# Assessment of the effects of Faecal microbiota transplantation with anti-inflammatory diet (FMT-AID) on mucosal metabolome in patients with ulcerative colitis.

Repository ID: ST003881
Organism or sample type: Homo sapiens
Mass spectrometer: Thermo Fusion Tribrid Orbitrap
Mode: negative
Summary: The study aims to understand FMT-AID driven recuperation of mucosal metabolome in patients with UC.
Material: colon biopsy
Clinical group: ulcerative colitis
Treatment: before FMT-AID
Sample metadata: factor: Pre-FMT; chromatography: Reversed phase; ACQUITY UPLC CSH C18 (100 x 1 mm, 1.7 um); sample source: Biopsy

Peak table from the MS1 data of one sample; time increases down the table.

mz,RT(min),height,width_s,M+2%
286.0948,8.57,2.8e4,11,-
225.1133,8.57,2.0e4,14,-
236.0256,8.57,1.1e4,96,-
248.0726,8.57,8.3e3,35,-
245.1032,8.57,7.4e3,11,-
247.0647,8.57,7.1e3,19,-
199.0976,8.60,6.5e4,11,-
466.2925,8.60,5.3e4,9,-
267.0440,8.60,5.2e4,114,-
840.3978,8.60,4.0e4,5,-
185.0819,8.60,3.6e4,44,-
154.9740,8.60,3.4e4,53,-
367.2128,8.60,3.1e4,9,-
360.2394,8.60,2.7e4,11,-
244.9717,8.60,1.9e4,48,-
181.0636,8.60,1.7e4,69,-
266.0181,8.60,1.4e4,59,-
349.9068,8.60,1.1e4,48,-
205.0871,8.60,9.2e3,37,-
341.1178,8.60,9.1e3,12,-
102.9486,8.60,8.0e3,41,-
323.1249,8.60,7.9e3,23,-
100.9224,8.60,7.3e3,30,-
263.0233,8.60,6.7e3,11,-
163.0247,8.60,6.4e3,28,-
192.9934,8.60,6.3e3,16,-
233.0672,8.60,6.2e3,20,-
469.2670,8.63,4.9e4,7,-
234.1137,8.63,4.8e4,9,-
343.2128,8.63,2.8e4,30,-
671.3086,8.63,1.8e4,9,-
349.0026,8.63,1.6e4,55,-
155.0712,8.63,1.6e4,46,-
356.1176,8.63,1.4e4,9,-
237.0617,8.63,1.0e4,34,-
252.0387,8.63,1.0e4,18,-
164.9474,8.63,7.7e3,12,-
240.0751,8.63,7.5e3,14,-
174.9604,8.63,7.0e3,11,-
139.0399,8.63,7.0e3,75,-
266.0362,8.66,3.6e4,121,-
277.1083,8.66,2.7e4,11,-
543.2278,8.66,2.4e4,11,-
405.1920,8.66,2.3e4,5,-
319.1665,8.66,1.7e4,20,-
130.9289,8.66,1.3e4,27,-
268.9548,8.66,1.3e4,43,-
145.9416,8.66,1.0e4,50,-
130.9470,8.66,8.9e3,16,-
90.9081,8.66,6.2e3,20,-
152.0352,8.69,6.6e4,14,-
91.0128,8.69,4.5e4,16,-
195.0663,8.69,2.8e4,9,-
440.8891,8.69,2.7e4,46,-
243.9470,8.69,1.4e4,71,-
229.1083,8.69,1.1e4,21,-
299.9244,8.69,9.6e3,30,-
171.9469,8.69,8.9e3,41,-
167.0713,8.69,8.0e3,27,-
116.9421,8.69,7.7e3,119,-
359.2077,8.69,7.7e3,16,-
153.0556,8.69,7.0e3,20,-
262.0700,8.69,6.9e3,16,-
181.0506,8.69,6.0e3,12,-
258.1712,8.72,1.2e5,7,-
159.1026,8.72,5.9e4,9,-
362.2187,8.72,4.4e4,7,-
178.0509,8.72,3.3e4,14,-
267.1240,8.72,3.2e4,9,-
241.1083,8.72,2.3e4,14,-
649.2882,8.72,2.0e4,9,-
576.8641,8.72,1.1e4,37,-
273.1346,8.72,9.3e3,18,-
389.1820,8.72,8.9e3,7,-
223.0284,8.72,8.5e3,7,-
289.9345,8.72,7.4e3,16,-
126.0195,8.72,7.1e3,23,-
104.9288,8.72,5.8e3,18,-
171.0121,8.75,7.4e4,92,-
157.0117,8.75,4.4e4,59,-
172.9913,8.75,3.9e4,87,-
368.8898,8.75,1.3e4,41,-
218.9723,8.75,1.2e4,53,-
394.0968,8.75,1.1e4,36,-
413.0914,8.75,8.3e3,30,-
222.9503,8.75,7.7e3,34,-
169.0505,8.75,7.3e3,25,-
153.0031,8.75,5.8e3,12,-
364.1251,8.78,3.0e4,212,-
204.9566,8.78,2.1e4,46,-
294.9538,8.78,1.8e4,50,-
508.8765,8.78,1.8e4,43,-
207.0662,8.78,1.6e4,18,-
253.9189,8.78,1.3e4,183,-
251.0309,8.78,1.1e4,75,-
286.9699,8.78,9.4e3,41,-
257.9191,8.78,8.8e3,36,-
100.9351,8.78,7.4e3,16,-
130.9604,8.78,7.4e3,50,-
379.9220,8.78,7.1e3,12,-
115.9342,8.78,7.1e3,30,-
247.0647,8.78,6.2e3,14,-
373.1870,8.78,5.9e3,23,-
174.9814,8.78,5.7e3,14,-
163.0400,8.81,4.2e4,119,-
223.0960,8.81,2.2e4,11,-
91.0061,8.81,1.8e4,11,-
285.0406,8.81,1.6e4,9,-
160.9765,8.81,1.3e4,93,-
612.8046,8.81,1.2e4,7,-
180.8996,8.81,1.1e4,53,-
210.0409,8.81,6.9e3,18,-
115.9069,8.81,6.8e3,27,-
231.1603,8.84,2.7e4,9,-
265.1083,8.84,2.1e4,11,-
387.2391,8.84,1.6e4,11,-
257.1396,8.84,1.3e4,59,-
259.1552,8.84,1.1e4,16,-
289.1560,8.84,9.9e3,7,-
311.9345,8.84,9.8e3,37,-
301.1560,8.84,9.8e3,7,-
207.9676,8.84,9.4e3,71,-
237.0771,8.84,8.8e3,9,-
246.9919,8.84,6.3e3,14,-
190.9284,8.87,8.8e4,110,-
293.1608,8.87,5.7e4,7,-
257.1661,8.87,2.7e4,12,-
587.7634,8.87,2.1e4,7,-
379.1878,8.87,2.0e4,9,-
367.1587,8.87,1.7e4,112,-
303.1815,8.87,1.7e4,9,-
287.6119,8.87,1.3e4,73,-
281.1396,8.87,8.5e3,11,-
294.9860,8.90,1.0e5,12,-
248.9804,8.90,8.8e4,12,-
129.9756,8.90,7.5e4,46,-
304.9142,8.90,4.9e4,55,-
372.9016,8.90,3.3e4,46,-
322.8869,8.90,2.0e4,48,-
112.9988,8.90,1.9e4,18,-
306.9193,8.90,1.8e4,46,-
215.9218,8.90,1.8e4,46,-
262.9119,8.90,1.8e4,53,-
174.0020,8.90,1.7e4,43,-
383.2077,8.90,1.5e4,23,-
394.8910,8.90,1.4e4,73,-
112.9877,8.90,1.3e4,53,-
320.8865,8.90,1.3e4,52,-
355.1765,8.90,1.1e4,14,-
68.9955,8.90,1.1e4,85,-
196.0107,8.90,1.0e4,39,-
117.9248,8.90,1.0e4,75,-
103.0035,8.90,9.4e3,103,-
115.9229,8.90,9.3e3,50,-
175.0782,8.90,8.7e3,34,-
288.9367,8.90,8.3e3,28,-
174.9605,8.90,7.6e3,25,-
378.9186,8.93,8.9e4,46,-
223.0977,8.93,6.9e4,9,-
421.1870,8.93,4.3e4,7,-
258.9160,8.93,2.8e4,98,-
183.0299,8.93,1.5e4,167,-
273.1709,8.93,1.3e4,32,-
213.9639,8.93,1.2e4,101,-
439.1070,8.93,1.1e4,36,-
125.0355,8.93,1.0e4,441,-
371.9012,8.93,8.4e3,39,-
362.8752,8.93,8.2e3,30,-
155.0348,8.93,7.9e3,12,-
187.1340,8.93,7.6e3,11,-
381.1921,8.93,6.7e3,28,-
140.9860,8.96,6.2e4,235,-
446.9061,8.96,4.0e4,46,-
406.2448,8.96,3.9e4,7,-
146.9385,8.96,3.9e4,109,-
91.0127,8.96,3.7e4,11,-
316.2131,8.96,2.9e4,12,-
385.1870,8.96,2.2e4,9,-
302.1974,8.96,2.2e4,11,-
452.9229,8.96,2.2e4,46,-
396.8913,8.96,2.0e4,43,-
273.0076,8.96,1.7e4,80,-
282.9896,8.96,1.4e4,82,-
218.9824,8.96,1.3e4,53,-
238.0776,8.96,1.2e4,66,-
114.0559,8.96,7.6e3,28,-
159.1026,8.99,1.0e5,9,-
154.9904,8.99,5.9e4,7,-
240.0515,8.99,3.1e4,12,-
246.0750,8.99,3.0e4,85,-
448.2376,8.99,2.6e4,7,-
104.9537,8.99,2.3e4,53,-
458.2762,8.99,2.0e4,11,-
390.8744,8.99,1.6e4,48,-
384.1491,8.99,1.2e4,48,-
209.1183,8.99,1.1e4,7,-
425.0915,8.99,1.1e4,37,-
413.2182,8.99,1.1e4,18,-
385.1329,8.99,1.0e4,37,-
415.2336,8.99,8.9e3,14,-
